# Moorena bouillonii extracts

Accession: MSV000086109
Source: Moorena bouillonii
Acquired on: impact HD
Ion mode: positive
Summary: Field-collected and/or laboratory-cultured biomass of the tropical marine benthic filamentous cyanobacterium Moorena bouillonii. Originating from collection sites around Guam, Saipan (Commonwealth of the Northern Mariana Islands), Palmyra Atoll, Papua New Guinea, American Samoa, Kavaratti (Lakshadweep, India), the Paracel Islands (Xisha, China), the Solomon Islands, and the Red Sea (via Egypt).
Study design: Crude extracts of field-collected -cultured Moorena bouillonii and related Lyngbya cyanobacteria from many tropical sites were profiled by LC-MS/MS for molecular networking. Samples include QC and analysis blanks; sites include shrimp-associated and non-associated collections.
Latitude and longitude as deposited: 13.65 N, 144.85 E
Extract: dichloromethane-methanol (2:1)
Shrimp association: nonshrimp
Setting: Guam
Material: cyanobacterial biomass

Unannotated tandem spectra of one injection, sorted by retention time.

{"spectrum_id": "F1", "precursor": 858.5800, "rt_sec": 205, "mz": [134.072,568.347,135.075,458.232,457.228,567.338,335.220,193.141,569.347,278.142,450.273,708.339,153.068,175.128,449.271,330.182,593.279,304.165,529.272,205.103,346.205,225.099,104.041,667.330,296.135,179.085,639.386,349.239,709.338,362.204,185.107,347.201,459.238,233.111,236.141,226.095], "rel": [100,36,32,27,23,19,15,14,14,10,8,8,8,7,7,6,6,6,6,6,6,6,5,5,5,5,5,5,4,4,4,4,4,4,4,4]}

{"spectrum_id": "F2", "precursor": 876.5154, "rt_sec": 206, "mz": [876.514,766.402,791.459,681.349,767.407,792.460,682.353,768.410,793.468,134.071,683.357,568.263], "rel": [100,58,45,43,29,20,16,6,6,5,4,3]}

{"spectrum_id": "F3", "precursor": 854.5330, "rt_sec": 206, "mz": [134.071,457.229,567.341,568.344,449.269,458.233,193.140,135.074,225.096,346.205,175.127,335.211,180.082,851.534,296.136,549.333], "rel": [100,34,32,15,12,10,10,8,5,5,4,4,4,4,3,3]}

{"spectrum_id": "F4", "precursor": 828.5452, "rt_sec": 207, "mz": [222.132,335.222,448.314,561.399,336.227,223.136,674.486,196.115,675.489,449.314,562.400,194.135], "rel": [100,77,30,21,16,13,10,9,8,8,6,4]}

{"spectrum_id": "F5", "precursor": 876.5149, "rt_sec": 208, "mz": [876.513,766.403,791.461,681.349,767.407,792.464,682.353,793.463,768.409,683.353,134.071,568.263,678.376,745.453,874.493], "rel": [100,61,50,45,27,24,19,5,5,4,3,2,2,2,2]}

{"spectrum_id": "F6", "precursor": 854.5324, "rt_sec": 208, "mz": [134.071,567.341,457.228,568.345,193.139,458.232,449.270,135.075,225.095,180.081,346.203,335.213,175.128], "rel": [100,34,33,14,12,11,10,9,5,5,4,4,3]}

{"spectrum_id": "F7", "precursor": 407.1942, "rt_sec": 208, "mz": [105.005,105.041,303.125,251.092,407.194,106.044,106.007,225.073,329.146,252.096,103.027,95.020,79.023,117.045,77.005,304.128], "rel": [100,89,33,29,23,11,8,8,5,4,4,4,4,3,3,3]}

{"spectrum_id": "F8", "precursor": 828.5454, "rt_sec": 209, "mz": [222.132,335.224,561.402,448.312,419.155,336.228,674.487,223.137,196.114,675.494,562.400,449.313,420.160,194.135,421.170], "rel": [100,77,20,19,19,17,12,11,10,8,7,7,5,4,3]}

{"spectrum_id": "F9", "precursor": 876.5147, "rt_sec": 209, "mz": [876.514,766.403,681.350,791.460,767.406,792.463,682.353,793.465,768.407,134.072,683.354,773.450,745.457,678.375,568.268], "rel": [100,58,52,48,28,25,17,7,7,5,4,3,2,2,2]}

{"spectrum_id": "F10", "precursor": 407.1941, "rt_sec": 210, "mz": [105.005,105.041,251.090,303.126,407.193,225.074,329.146,106.009,106.045,304.131,103.025,77.005,252.098], "rel": [100,94,25,24,20,12,9,8,7,6,5,4,4]}

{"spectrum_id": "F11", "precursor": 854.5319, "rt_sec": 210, "mz": [134.071,567.342,457.229,568.346,135.075,193.139,449.266,458.232,225.095,335.212,346.205,296.137,175.127,569.345], "rel": [100,32,31,13,12,11,10,8,6,5,4,4,3,3]}

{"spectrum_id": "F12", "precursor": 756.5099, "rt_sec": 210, "mz": [278.144,304.162,330.178,141.066,193.103,167.084,279.148,305.164,356.195,382.211,219.121,331.182,298.150,500.299,351.240,272.131,532.322,429.175,324.165,564.350,125.017,225.131,280.143,596.372,245.134,306.164,628.406,199.114,403.159,660.440,161.074,388.223,724.487,357.198,251.149,348.276], "rel": [100,53,42,35,31,27,24,18,16,13,12,12,10,9,8,8,8,8,7,6,6,6,6,5,5,5,5,5,4,4,4,4,4,4,4,4]}

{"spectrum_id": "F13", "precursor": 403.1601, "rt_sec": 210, "mz": [105.005,105.041,403.159,303.123,251.092,400.276,191.124,163.126,225.075,329.139,400.321,103.024,203.125,149.111,257.214,117.040,275.234,401.280,273.206,79.022,141.046,215.163,311.177,276.224], "rel": [100,98,36,26,23,13,11,10,9,8,5,5,5,5,5,4,4,4,4,4,4,4,3,3]}

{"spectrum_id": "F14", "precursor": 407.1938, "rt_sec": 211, "mz": [105.005,105.041,303.126,407.195,251.091,106.045,329.142,106.008,225.076,304.131,77.006,103.025], "rel": [100,94,23,23,21,9,8,8,8,6,4,4]}

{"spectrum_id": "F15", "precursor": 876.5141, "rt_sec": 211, "mz": [876.513,766.402,681.349,791.461,767.406,792.465,682.353,768.409,793.471,683.354,134.072,678.368,769.411,568.262,773.459], "rel": [100,64,51,51,31,22,16,7,6,3,3,2,2,2,2]}

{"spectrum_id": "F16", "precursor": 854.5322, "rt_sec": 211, "mz": [134.071,567.342,457.229,568.347,135.074,193.139,458.232,449.270,225.095,346.205,296.139,450.273,180.081,335.213], "rel": [100,30,28,12,10,10,9,8,6,4,4,4,3,3]}

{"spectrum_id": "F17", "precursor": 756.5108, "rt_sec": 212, "mz": [278.144,304.161,330.179,141.067,193.103,167.085,356.195,279.144,305.164,351.241,382.213,219.119,532.324,298.152,331.183,564.352,724.484,357.198,429.176,324.166,362.208,135.056,597.381,596.374,348.275,565.350,660.432,280.140,187.094,199.118,414.240,332.183,350.294,500.294,161.075,245.142], "rel": [100,61,46,44,36,28,19,16,16,15,12,11,10,10,9,9,8,7,7,7,7,7,6,5,5,5,5,5,5,5,5,5,4,4,4,4]}

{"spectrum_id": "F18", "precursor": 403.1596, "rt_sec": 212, "mz": [105.005,105.041,403.158,303.125,191.123,251.089,329.143,257.213,225.072,217.140,400.271,258.216,400.318,255.197,273.207,119.060,274.212,401.269,275.226,103.025,161.073,163.127,131.060,203.127,164.965], "rel": [100,77,18,18,16,16,13,12,11,11,7,7,6,6,6,6,5,5,5,4,4,4,4,4,3]}

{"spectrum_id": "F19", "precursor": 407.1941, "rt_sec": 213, "mz": [105.005,105.041,303.126,251.092,407.193,225.075,329.143,106.044,304.129,106.008,252.095,103.026,77.006], "rel": [100,88,28,23,20,9,8,7,6,5,4,4,4]}

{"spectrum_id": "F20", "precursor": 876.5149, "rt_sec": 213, "mz": [876.515,766.404,791.458,681.350,792.464,767.406,682.348,768.406,793.465,683.355,134.070,678.369,874.497,135.073,568.263,817.489,745.467,794.461], "rel": [100,56,49,49,21,19,18,7,6,4,3,3,2,2,2,2,2,2]}

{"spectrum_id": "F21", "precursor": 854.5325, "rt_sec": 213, "mz": [134.072,567.340,457.228,568.342,458.233,193.141,449.270,135.075,225.096,419.153,175.129,335.212,346.204,111.016,569.344,180.081,296.137,422.296,549.333], "rel": [100,31,29,14,13,11,10,9,5,4,4,4,4,4,4,4,4,3,3]}

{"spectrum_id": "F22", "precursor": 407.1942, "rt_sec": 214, "mz": [105.005,105.041,303.126,407.194,251.091,106.046,225.075,106.008,329.143,304.131,252.096,103.025], "rel": [100,91,27,20,19,13,10,6,6,4,4,3]}

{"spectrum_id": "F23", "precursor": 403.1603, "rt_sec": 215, "mz": [191.124,105.042,105.005,303.126,257.212,251.091,403.159,400.315,163.125,217.142,273.208,133.075,255.195,400.278,192.126,151.087,203.124,258.214,274.211,275.224,107.057,401.316,218.145,201.146,225.074,173.110,100.046,149.107,103.026,95.055,149.072,117.042,187.128,202.147,163.089,164.965], "rel": [100,94,70,43,39,31,29,26,24,24,22,20,20,19,18,17,17,16,16,13,11,9,9,9,9,8,8,8,7,6,6,6,6,6,6,6]}

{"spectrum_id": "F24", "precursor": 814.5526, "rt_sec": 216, "mz": [278.145,330.179,304.163,193.103,141.067,167.085,356.198,279.148,331.181,219.121,407.192,305.166,382.217,558.334,590.367,357.199,622.392,757.481,298.152,422.297,187.092,324.170,417.267,142.069,277.162,306.158,408.228,272.133,654.420,782.526,168.089,440.255,220.125,280.143,199.114,325.173], "rel": [100,92,69,62,51,46,33,32,20,19,18,15,15,14,12,11,11,11,10,10,10,9,9,9,8,8,8,8,8,8,8,7,7,7,7,7]}

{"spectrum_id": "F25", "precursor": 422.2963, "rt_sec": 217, "mz": [422.298,114.101,313.147,105.041,392.198,314.153,377.055,100.082,391.194,236.102,323.213,107.057,235.095,119.058,93.039,420.328,106.044,420.272,103.024,135.053], "rel": [100,16,16,10,10,6,4,4,4,4,3,3,3,3,3,3,3,3,3,3]}

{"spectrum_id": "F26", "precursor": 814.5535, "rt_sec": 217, "mz": [278.144,304.161,330.178,141.067,193.103,167.085,356.197,279.147,382.210,331.182,219.121,305.165,324.167,357.201,417.265,590.370,757.485,298.149,199.115,161.074,277.169,782.531,225.132,414.251,194.107,558.335,654.419,245.138,187.091,280.142,332.181,362.208,142.070,383.216,272.133,388.228], "rel": [100,66,61,48,44,42,27,19,19,16,15,14,12,9,9,9,9,9,9,8,8,8,8,7,7,6,6,6,6,6,6,5,5,5,5,5]}

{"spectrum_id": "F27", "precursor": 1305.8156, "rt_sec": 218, "mz": [196.114,197.116,294.169,1078.660,681.399,485.272,1079.666,771.503,886.571], "rel": [100,15,11,7,6,5,4,4,3]}

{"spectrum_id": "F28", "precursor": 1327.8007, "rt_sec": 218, "mz": [1327.799,196.114,1295.790,1283.770,1296.797,672.880,1001.584,1079.670], "rel": [100,4,1,1,1,1,1,1]}

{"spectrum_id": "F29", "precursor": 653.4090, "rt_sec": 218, "mz": [196.114,294.169,490.805,252.133,192.083,181.077,485.273,491.304,197.118,135.056,299.672,637.901,220.080,211.127,633.393,308.677,235.116,388.214,144.042,491.804,164.085,580.847,362.199,291.158,651.375,153.080,581.352,384.237,243.127,300.174,486.273,434.260,386.208,637.394,442.271,651.318], "rel": [100,25,23,19,17,17,16,15,14,14,13,12,12,12,11,11,10,9,9,9,9,8,7,7,7,7,7,7,7,6,6,6,5,5,5,5]}

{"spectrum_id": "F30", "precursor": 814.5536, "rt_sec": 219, "mz": [278.145,304.162,330.179,141.067,167.086,193.103,356.196,279.148,382.210,219.121,331.182,324.167,305.164,417.266,757.480,590.366,298.150,622.397,357.199,194.107,225.133,782.524,558.341,350.184,245.138,142.071,654.423,199.115,272.136,758.486,559.345,187.091,332.180,329.197,168.090,414.253], "rel": [100,57,57,43,39,30,27,18,16,16,14,12,11,11,9,9,9,9,6,6,6,6,5,5,5,5,5,5,5,5,4,4,4,4,4,4]}

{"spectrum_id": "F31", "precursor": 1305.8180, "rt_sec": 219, "mz": [196.114,197.116,294.170,1078.658,681.400,1079.677,771.500,1273.787,485.272], "rel": [100,14,11,7,6,4,4,3,3]}

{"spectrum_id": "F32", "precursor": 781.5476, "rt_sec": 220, "mz": [781.546,324.217,437.308,779.414,778.530,509.274,142.062,100.045,374.294,417.177,274.132,399.179,187.087,114.064,224.152,105.007,126.031,279.158,422.297,373.224,117.041], "rel": [100,3,2,2,1,1,1,1,1,1,1,1,1,1,1,1,1,1,1,1,1]}

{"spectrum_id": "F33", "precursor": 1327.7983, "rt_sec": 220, "mz": [1327.799,196.115,1296.772,1002.573,1001.585], "rel": [100,5,2,2,1]}

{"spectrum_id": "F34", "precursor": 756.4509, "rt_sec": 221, "mz": [324.218,437.307,211.127,438.310,325.221,126.029,196.114,628.406,142.062,274.131,629.407,212.131,86.066,193.112,326.223,239.124,195.131,98.030], "rel": [100,67,37,19,17,15,15,13,9,7,5,4,4,4,3,3,3,3]}

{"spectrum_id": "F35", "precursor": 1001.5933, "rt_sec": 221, "mz": [1001.593,337.238,509.274], "rel": [100,1,1]}

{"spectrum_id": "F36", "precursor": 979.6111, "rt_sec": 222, "mz": [337.239,224.148,338.242,225.152,324.216,437.305,547.384], "rel": [100,58,21,9,5,5,5]}

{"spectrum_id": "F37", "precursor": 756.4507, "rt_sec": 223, "mz": [324.218,437.307,211.127,438.308,126.028,325.221,628.406,196.115,274.130,142.063,195.131,212.131,629.410,86.065,98.032,193.114,753.512,141.066], "rel": [100,66,35,20,19,15,12,10,8,7,6,6,5,5,4,4,3,3]}

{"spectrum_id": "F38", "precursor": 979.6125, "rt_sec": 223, "mz": [337.239,224.148,338.242,225.151,547.386,324.218,437.305], "rel": [100,54,25,7,5,5,4]}

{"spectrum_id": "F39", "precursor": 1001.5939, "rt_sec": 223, "mz": [1001.594,337.239,224.148,338.242,547.386,462.228,660.477,225.152,851.559,437.302], "rel": [100,22,7,4,2,1,1,1,1,1]}

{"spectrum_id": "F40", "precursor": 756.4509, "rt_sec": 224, "mz": [324.218,437.308,211.127,325.222,126.029,438.309,628.405,142.062,629.410,196.116,274.132,98.031,212.127,86.065,439.312,195.134,326.225], "rel": [100,64,37,23,19,17,12,10,7,7,7,6,5,5,5,5,4]}
